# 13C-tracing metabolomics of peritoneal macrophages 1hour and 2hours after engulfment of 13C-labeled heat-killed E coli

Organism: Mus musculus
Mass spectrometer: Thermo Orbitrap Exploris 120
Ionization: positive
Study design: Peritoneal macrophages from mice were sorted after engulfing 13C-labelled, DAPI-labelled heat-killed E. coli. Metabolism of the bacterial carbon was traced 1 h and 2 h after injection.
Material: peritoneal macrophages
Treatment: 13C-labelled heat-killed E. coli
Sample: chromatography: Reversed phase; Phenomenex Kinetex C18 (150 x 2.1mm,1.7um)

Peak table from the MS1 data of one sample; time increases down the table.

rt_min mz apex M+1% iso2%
3.77 175.492 4.2e5 - -
3.77 191.001 3.5e5 - -
3.77 154.475 3.5e5 - -
3.77 150.996 3.0e5 - -
3.77 193.504 2.8e5 - -
3.77 434.306 2.5e5 - -
3.77 215.983 2.5e5 - -
3.77 472.747 2.4e5 - -
3.77 425.756 2.3e5 - -
3.77 790.560 2.2e5 - -
3.77 137.964 2.2e5 - -
3.77 306.892 2.1e5 - -
3.77 442.248 2.0e5 - -
3.77 840.575 2.0e5 - -
3.77 112.521 1.7e5 - -
3.77 193.999 1.7e5 - -
3.77 412.260 1.6e5 - -
3.77 129.979 1.6e5 - -
3.77 155.967 1.1e5 - -
3.78 149.988 5.9e5 - -
3.78 203.022 3.4e5 - -
3.78 196.994 3.0e5 - -
3.78 139.041 2.8e5 - -
3.78 96.011 2.7e5 - -
3.78 247.468 2.6e5 - -
3.78 445.735 2.5e5 76 -
3.78 433.298 2.5e5 - -
3.78 213.946 2.1e5 - -
3.78 105.520 2.1e5 - -
3.78 161.995 2.0e5 - -
3.78 157.974 1.8e5 - -
3.78 341.924 1.6e5 - -
3.78 887.565 1.6e5 - -
3.78 422.237 1.6e5 - -
3.78 196.997 1.4e5 - -
3.78 627.535 1.4e5 - -
3.78 132.533 1.2e5 - -
3.78 137.038 5.6e5 - -
3.78 131.022 5.6e5 - -
3.78 125.530 5.2e5 - -
3.78 96.515 3.5e5 - -
3.78 129.536 3.2e5 - -
3.78 117.025 3.2e5 - -
3.78 200.000 3.1e5 - -
3.78 168.999 2.4e5 - -
3.78 98.016 2.2e5 - -
3.78 237.020 2.2e5 - -
3.78 139.527 2.1e5 - -
3.78 326.920 1.8e5 - -
3.78 161.494 1.7e5 - -
3.78 214.004 1.6e5 - -
3.78 72.937 1.2e5 - -
3.79 471.246 5.5e5 54 -
3.79 125.964 4.6e5 - -
3.79 142.967 3.1e5 - -
3.79 447.751 2.5e5 73 -
3.79 179.985 1.7e5 - -
3.79 498.205 1.6e5 - -
3.79 181.978 1.5e5 - -
3.79 164.994 1.4e5 - -
3.79 433.735 5.1e5 54 -
3.79 812.544 3.3e5 - -
3.79 422.743 3.1e5 - -
3.79 89.011 2.7e5 - -
3.79 443.256 2.3e5 - -
3.79 137.987 2.2e5 - -
3.79 98.008 1.5e5 - -
3.79 109.524 8.1e5 - -
3.79 196.017 6.1e5 - -
3.79 131.035 5.5e5 - -
3.79 105.016 4.8e5 - -
3.79 131.930 4.1e5 - -
3.79 155.987 2.5e5 - -
3.79 117.026 2.4e5 - -
3.79 166.983 2.2e5 - -
3.79 122.964 2.1e5 - -
3.79 127.972 2.0e5 - -
3.79 111.541 1.7e5 - -
3.80 90.005 6.9e5 - -
3.80 183.986 5.1e5 - -
3.80 166.991 3.3e5 - -
3.80 197.037 2.9e5 - -
3.80 119.029 2.4e5 - -
3.80 215.980 1.6e5 - -
3.80 178.949 1.4e5 - -
3.80 160.972 1.4e5 - -
3.80 84.081 7.3e5 - -
3.80 213.983 3.9e5 - -
3.81 98.016 3.5e5 - -
3.81 346.009 2.4e5 - -
3.81 286.906 1.4e5 - -
3.81 87.510 1.3e5 - -
3.81 168.484 3.5e5 - -
3.81 303.884 2.4e5 - -
3.81 170.961 2.2e5 - -
3.81 149.956 1.7e5 - -
3.81 99.015 1.2e5 - -
3.82 139.963 7.6e5 - -
3.82 119.029 2.9e5 - -
3.82 149.940 1.6e5 - -
